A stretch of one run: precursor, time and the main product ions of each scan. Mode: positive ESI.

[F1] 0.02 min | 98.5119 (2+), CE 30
53.039;0.079,
55.055;0.136,
56.943;0.100,
57.034;0.054,
57.935;0.158,
70.065;0.056,
71.050;0.120,
72.938;0.239,
79.055;0.250,
81.034;0.050,
81.070;1.000,
87.004;0.124,
88.004;0.091,
88.182;0.048,
90.948;0.066,
97.010;0.095,
98.512;0.059,
108.958;0.062,
113.963;0.197,
115.964;0.065,
116.994;0.056,
131.974;0.161

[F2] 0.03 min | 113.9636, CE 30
58.469;0.831,
66.078;0.841,
69.013;0.796,
70.143;1.000

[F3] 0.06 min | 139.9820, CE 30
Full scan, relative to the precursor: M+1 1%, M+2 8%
59.489;0.135,
69.605;0.137,
70.635;0.190,
80.945;0.291,
92.289;0.163,
104.484;0.124,
116.966;1.000,
127.193;0.153,
139.982;0.806

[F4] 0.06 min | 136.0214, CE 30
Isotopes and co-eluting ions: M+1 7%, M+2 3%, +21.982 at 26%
52.181;0.231,
52.458;0.197,
54.844;0.223,
68.803;0.235,
70.765;0.270,
73.790;0.249,
84.157;0.207,
116.793;0.254,
134.075;0.227,
136.022;1.000

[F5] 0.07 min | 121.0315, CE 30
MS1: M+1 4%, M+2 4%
61.563;0.464,
67.843;0.477,
69.787;1.000,
75.105;0.496,
86.340;0.468,
92.157;0.581,
97.423;0.552

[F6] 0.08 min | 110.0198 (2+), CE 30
64.422;0.539,
69.886;1.000,
76.315;0.444,
91.510;0.521,
97.273;0.423,
147.606;0.560

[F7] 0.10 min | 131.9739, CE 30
72.938;1.000,
90.948;0.599,
98.781;0.560,
101.439;0.591

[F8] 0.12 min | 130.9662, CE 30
51.728;0.917,
55.572;1.000

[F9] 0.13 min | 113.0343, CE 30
52.840;0.721,
68.087;0.723,
70.172;1.000,
71.053;0.624,
87.854;0.721

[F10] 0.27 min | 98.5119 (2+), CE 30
53.039;0.059,
55.055;0.214,
56.943;0.081,
57.034;0.061,
57.935;0.179,
70.066;0.146,
71.050;0.108,
72.938;0.366,
76.729;0.056,
79.054;0.287,
81.070;1.000,
87.004;0.236,
90.948;0.154,
96.009;0.099,
97.009;0.150,
98.512;0.077,
113.964;0.252,
116.965;0.068,
116.972;0.060,
116.995;0.079,
131.974;0.182,
154.990;0.069

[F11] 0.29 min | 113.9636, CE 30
98.793;0.965,
111.035;1.000

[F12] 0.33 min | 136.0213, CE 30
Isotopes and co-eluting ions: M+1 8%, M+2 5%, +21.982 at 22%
62.792;0.217,
112.363;0.214,
136.022;1.000

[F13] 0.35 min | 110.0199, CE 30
50.396;0.554,
59.556;0.750,
59.590;0.599,
66.368;0.558,
70.155;1.000,
70.703;0.828,
79.727;0.589,
82.697;0.599,
84.619;0.615,
86.045;0.597

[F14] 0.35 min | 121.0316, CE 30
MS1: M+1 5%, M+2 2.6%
62.521;0.832,
69.560;0.953,
70.767;0.948,
79.101;0.991,
81.520;0.900,
107.405;1.000

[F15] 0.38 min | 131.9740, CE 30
54.091;0.361,
68.838;0.952,
68.842;0.799,
72.938;0.671,
97.425;1.000,
115.913;0.436

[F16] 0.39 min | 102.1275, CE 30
58.783;0.992,
84.470;0.931,
91.556;1.000

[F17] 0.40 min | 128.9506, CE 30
51.548;0.991,
53.627;0.886,
58.999;0.956,
93.228;1.000

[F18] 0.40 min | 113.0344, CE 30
67.371;0.543,
70.467;1.000,
109.015;0.496,
110.784;0.503

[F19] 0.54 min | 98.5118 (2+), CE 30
53.039;0.048,
55.055;0.154,
56.943;0.089,
57.034;0.056,
57.935;0.200,
70.065;0.095,
71.050;0.087,
72.937;0.276,
79.054;0.189,
81.070;1.000,
87.004;0.126,
88.004;0.058,
90.948;0.125,
96.009;0.072,
97.010;0.057,
98.512;0.075,
101.548;0.045,
113.964;0.212,
115.963;0.075,
116.995;0.061,
131.974;0.141,
154.990;0.058

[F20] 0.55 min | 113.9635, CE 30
53.170;0.798,
67.933;1.000,
85.694;0.890

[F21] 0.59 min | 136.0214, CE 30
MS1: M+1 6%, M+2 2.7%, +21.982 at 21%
76.383;0.300,
76.756;0.295,
88.179;0.286,
113.210;0.257,
136.021;1.000

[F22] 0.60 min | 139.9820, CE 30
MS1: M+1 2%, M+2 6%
62.889;0.150,
111.969;0.144,
116.966;1.000,
139.982;0.805

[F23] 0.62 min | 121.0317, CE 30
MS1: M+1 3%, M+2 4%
67.183;1.000,
82.264;0.861,
82.833;0.811,
101.871;0.846

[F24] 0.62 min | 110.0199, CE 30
50.858;0.403,
59.706;0.518,
69.273;1.000,
76.115;0.519,
97.426;0.598

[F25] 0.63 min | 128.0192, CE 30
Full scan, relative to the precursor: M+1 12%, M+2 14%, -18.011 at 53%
55.293;0.848,
56.865;0.885,
67.527;0.689,
68.651;0.903,
72.652;1.000,
93.811;0.941

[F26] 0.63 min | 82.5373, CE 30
55.055;0.010,
62.024;0.042,
71.030;1.000,
72.028;0.053,
80.035;0.342,
81.033;0.021

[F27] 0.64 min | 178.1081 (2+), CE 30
67.055;0.053,
83.061;0.056,
84.044;0.053,
84.081;1.000,
85.065;0.078,
85.084;0.047,
88.022;0.368,
90.055;0.063,
97.426;0.042,
110.071;0.997,
111.074;0.126,
129.102;0.167,
130.086;0.112,
136.087;0.059,
138.066;0.045,
147.113;0.080,
150.027;0.050,
156.077;0.048,
181.108;0.133,
209.104;0.098,
227.114;0.044,
249.135;0.065

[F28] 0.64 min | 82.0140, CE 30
56.965;0.044,
62.024;0.045,
71.030;1.000,
78.037;0.012,
80.035;0.305,
82.014;0.026

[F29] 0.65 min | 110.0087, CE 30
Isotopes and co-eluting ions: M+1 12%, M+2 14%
51.214;0.829,
63.507;0.767,
64.068;0.892,
68.754;0.769,
70.313;1.000,
108.395;0.947

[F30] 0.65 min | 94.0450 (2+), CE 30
50.516;0.013,
62.024;0.033,
71.030;1.000,
71.530;0.127,
72.028;0.065,
78.037;0.011,
80.035;0.398,
80.535;0.047,
81.033;0.030,
82.537;0.254,
83.038;0.038,
83.536;0.021,
89.040;0.011,
91.001;0.029,
91.542;0.059,
91.999;0.021,
94.045;0.041,
100.024;0.077,
118.035;0.034,
121.958;0.013,
148.969;0.019,
150.966;0.015

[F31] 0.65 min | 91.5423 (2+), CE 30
56.965;0.042,
65.039;0.138,
80.035;0.318,
82.014;0.106,
89.002;0.075,
89.040;0.076,
91.542;0.052,
98.007;0.122,
100.024;1.000,
101.025;0.123,
102.022;0.051,
117.051;0.050,
117.959;0.143,
118.035;0.839,
118.967;0.062,
119.036;0.098,
120.032;0.035,
123.040;0.101,
135.970;0.081,
136.046;0.219,
137.047;0.035,
141.050;0.093

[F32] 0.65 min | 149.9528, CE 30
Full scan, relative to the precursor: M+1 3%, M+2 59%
58.066;0.076,
59.074;0.092,
60.081;0.025,
68.983;0.047,
82.014;0.055,
82.947;0.032,
86.993;0.122,
98.941;0.019,
100.024;0.511,
105.003;0.333,
105.963;1.000,
110.009;0.056,
118.035;0.286,
123.014;0.097,
123.040;0.058,
123.079;0.204,
123.973;0.034,
127.096;0.031,
128.019;0.903,
141.051;0.043,
146.030;0.305,
146.989;0.028

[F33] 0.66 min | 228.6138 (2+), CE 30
70.066;1.000,
71.069;0.043,
84.081;0.065,
95.060;0.028,
98.060;0.025,
110.071;0.223,
112.087;0.024,
116.071;0.197,
156.077;0.076,
174.095;0.761,
174.597;0.141,
175.103;0.050,
186.088;0.049,
197.098;0.703,
197.599;0.150,
205.611;0.026,
220.101;0.025,
222.979;0.041,
250.130;0.032,
295.152;0.183,
341.157;0.359,
342.159;0.065

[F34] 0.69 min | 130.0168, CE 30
63.010;0.078,
66.154;0.088,
84.081;1.000,
104.553;0.086,
117.413;0.085

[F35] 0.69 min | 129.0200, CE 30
60.088;0.267,
60.954;0.298,
62.951;0.335,
72.016;0.291,
77.916;0.280,
84.081;1.000,
92.979;0.292

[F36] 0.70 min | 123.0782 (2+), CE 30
50.753;0.412,
55.992;0.474,
69.496;1.000,
97.425;0.821,
97.972;0.482,
98.381;0.448,
115.763;0.432,
116.683;0.455,
119.914;0.431,
186.296;0.508

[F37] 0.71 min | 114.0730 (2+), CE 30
55.670;0.851,
56.649;0.836,
72.035;0.943,
73.952;0.801,
79.494;0.889,
85.962;0.898,
86.786;0.841,
127.279;1.000

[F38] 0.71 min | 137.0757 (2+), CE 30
56.050;0.189,
57.058;0.879,
57.560;0.055,
68.569;0.141,
69.034;0.130,
70.066;0.345,
73.029;0.164,
77.073;0.124,
78.063;0.065,
81.034;0.127,
82.066;0.161,
83.055;0.195,
84.081;1.000,
86.060;0.083,
90.062;0.363,
91.070;0.178,
96.063;0.108,
97.028;0.235,
97.427;0.080,
105.068;0.141,
110.060;0.055,
112.039;0.149

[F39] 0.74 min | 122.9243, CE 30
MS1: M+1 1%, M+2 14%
65.724;0.251,
68.979;1.000,
73.015;0.293,
97.425;0.522,
107.069;0.293

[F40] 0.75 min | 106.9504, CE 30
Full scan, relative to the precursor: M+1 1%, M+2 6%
63.496;0.240,
65.365;0.236,
68.463;1.000,
78.619;0.268,
84.218;0.245,
88.796;0.221,
97.426;0.737,
101.337;0.248

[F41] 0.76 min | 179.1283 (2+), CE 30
60.081;0.068,
67.055;0.193,
70.066;0.185,
84.081;1.000,
85.065;0.187,
85.084;0.049,
92.078;0.160,
95.049;0.038,
124.075;0.065,
142.086;0.078,
147.612;0.329,
148.114;0.062,
152.070;0.235,
169.097;0.093,
179.128;0.280,
183.149;0.082,
228.171;0.448,
229.154;0.325,
229.174;0.046,
230.158;0.038,
254.186;0.035,
340.223;0.134

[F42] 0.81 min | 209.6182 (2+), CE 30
60.056;0.165,
69.034;0.508,
70.066;0.383,
72.081;0.602,
84.081;0.250,
85.028;0.341,
97.028;0.314,
112.039;0.191,
112.087;0.129,
116.071;0.161,
127.039;0.339,
143.058;0.218,
143.597;0.111,
150.091;0.200,
158.092;0.148,
175.119;1.000,
176.602;0.822,
177.104;0.143,
193.016;0.145,
199.155;0.229,
243.145;0.208,
274.187;0.607

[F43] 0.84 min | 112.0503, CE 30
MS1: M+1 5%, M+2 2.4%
68.534;1.000,
90.263;0.189,
97.425;0.516

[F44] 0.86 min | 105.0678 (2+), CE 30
53.004;0.646,
57.159;0.773,
67.944;0.682,
70.476;0.643,
78.912;0.610,
85.808;0.815,
118.229;1.000,
125.840;0.679

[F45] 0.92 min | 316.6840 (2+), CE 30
69.034;0.111,
70.066;0.516,
72.081;0.264,
84.081;0.084,
85.028;0.092,
86.096;0.183,
116.070;0.475,
127.039;0.109,
153.600;0.085,
173.610;0.064,
180.102;0.108,
200.139;0.096,
215.139;0.107,
239.150;0.238,
274.663;1.000,
275.165;0.266,
289.668;0.284,
290.170;0.080,
298.674;0.138,
307.679;0.172,
371.240;0.094,
470.307;0.125

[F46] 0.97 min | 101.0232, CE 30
57.949;0.882,
58.951;0.782,
59.012;0.744,
59.909;0.793,
60.063;0.795,
60.975;0.691,
63.984;0.779,
64.942;0.700,
75.921;0.690,
77.990;0.752,
78.909;0.635,
87.021;1.000,
87.999;0.793,
94.024;0.737,
97.013;0.805,
99.105;0.786,
99.112;0.781

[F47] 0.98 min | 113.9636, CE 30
63.054;0.744,
70.773;1.000,
82.422;0.828,
110.188;0.817

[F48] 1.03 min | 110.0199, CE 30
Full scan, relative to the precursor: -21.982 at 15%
58.480;0.996,
70.505;0.989,
70.997;0.900,
72.539;0.987,
87.558;0.983,
101.441;1.000,
108.276;0.896,
108.343;0.895

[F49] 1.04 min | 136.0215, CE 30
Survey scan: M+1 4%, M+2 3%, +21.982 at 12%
52.707;0.240,
83.262;0.217,
97.633;0.217,
136.021;1.000

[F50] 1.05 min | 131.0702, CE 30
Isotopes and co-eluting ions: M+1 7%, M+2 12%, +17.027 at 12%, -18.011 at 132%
51.940;0.603,
59.977;0.625,
69.964;1.000,
72.944;0.575,
86.097;0.681

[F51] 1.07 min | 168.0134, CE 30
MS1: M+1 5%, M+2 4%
61.978;0.019,
95.061;0.022,
96.044;0.040,
116.966;0.078,
120.081;0.091,
122.023;0.029,
122.087;0.075,
126.055;0.046,
130.982;0.466,
138.055;0.046,
140.034;0.035,
144.997;1.000,
145.997;0.036,
153.998;0.079,
168.013;0.119

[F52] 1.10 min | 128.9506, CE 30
52.170;1.000,
71.322;0.888,
73.075;0.877,
90.634;0.868,
126.998;0.969

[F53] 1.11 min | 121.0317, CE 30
54.438;0.761,
58.535;1.000,
62.903;0.824,
70.777;0.916,
89.385;0.780,
105.687;0.821

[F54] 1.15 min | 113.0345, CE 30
70.777;1.000

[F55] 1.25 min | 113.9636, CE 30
56.393;0.792,
78.744;1.000,
82.438;0.974,
88.179;0.944

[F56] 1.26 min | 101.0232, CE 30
52.063;0.920,
70.959;1.000,
81.744;0.852

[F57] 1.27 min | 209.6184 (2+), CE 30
60.056;0.142,
69.034;0.549,
70.066;0.485,
72.081;0.602,
84.081;0.367,
85.029;0.392,
86.097;0.148,
97.028;0.265,
112.039;0.191,
116.071;0.172,
125.034;0.194,
127.039;0.375,
143.058;0.196,
143.597;0.143,
150.091;0.166,
158.092;0.156,
175.119;1.000,
176.603;0.635,
192.102;0.324,
199.155;0.224,
243.145;0.207,
274.187;0.637

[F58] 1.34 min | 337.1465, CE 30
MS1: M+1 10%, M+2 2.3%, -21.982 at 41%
59.050;0.011,
69.034;0.005,
72.081;0.007,
84.081;0.007,
85.028;0.007,
100.021;0.008,
116.070;0.005,
127.038;0.005,
253.118;0.017,
271.074;0.013,
301.137;0.006,
319.096;0.008,
337.147;1.000

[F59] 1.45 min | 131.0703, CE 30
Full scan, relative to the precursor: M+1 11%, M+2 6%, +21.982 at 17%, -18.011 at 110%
51.096;0.050,
69.070;0.091,
69.925;0.050,
86.097;1.000,
97.423;0.079,
102.203;0.056,
123.706;0.053

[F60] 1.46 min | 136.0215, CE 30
68.568;0.213,
85.764;0.195,
110.218;0.236,
133.730;0.221,
136.022;1.000

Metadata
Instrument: Thermo Scientific Q Exactive Plus
Accession: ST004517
